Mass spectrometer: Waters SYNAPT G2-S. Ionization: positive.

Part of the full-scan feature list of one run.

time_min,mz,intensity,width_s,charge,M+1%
1.20,120.9662,8.5e2,21,-,-
1.20,194.0225,7.7e2,17,-,-
1.26,386.0463,8.0e3,29,-,-
1.26,360.1840,6.4e3,12,-,-
1.26,364.0636,3.8e3,29,-,-
1.26,198.9673,2.6e3,17,-,-
1.26,642.0801,2.5e3,25,-,-
1.26,181.0099,2.4e3,25,-,-
1.26,491.1727,1.7e3,22,-,-
1.26,664.0632,1.1e3,17,-,-
1.26,334.1427,1.0e3,24,-,-
1.26,576.0710,6.4e2,22,-,-
1.26,117.0572,5.0e2,17,-,-
1.34,123.0436,7.4e3,24,1,11
1.34,393.0941,7.3e3,24,-,-
1.34,310.1278,6.7e3,46,1,21
1.34,557.1420,5.6e3,29,1,30
1.34,350.0724,4.5e3,37,-,-
1.34,560.0766,4.4e3,29,-,-
1.34,582.0579,3.9e3,29,-,-
1.34,371.0354,3.8e3,29,-,-
1.34,126.0913,3.2e3,17,-,-
1.34,282.1188,2.7e3,20,-,-
1.34,408.0292,2.0e3,25,-,-
1.34,119.0726,1.8e3,24,-,-
1.34,524.0538,1.7e3,37,-,-
1.34,276.0898,1.5e3,25,-,-
1.34,584.0739,1.5e3,22,-,-
1.34,139.0505,1.4e3,22,-,-
1.34,470.0448,1.1e3,45,-,-
1.34,604.0406,1.1e3,33,-,-
1.34,393.0157,1.1e3,20,-,-
1.34,566.0584,9.1e2,20,-,-
1.34,366.0921,8.9e2,29,-,-
1.34,174.9927,8.3e2,22,-,-
1.34,589.0394,8.2e2,42,-,-
1.34,300.9986,6.4e2,20,-,-
1.40,165.0547,7.4e3,29,-,-
1.40,210.0500,7.3e3,24,1,13
1.40,428.0349,4.3e3,55,-,-
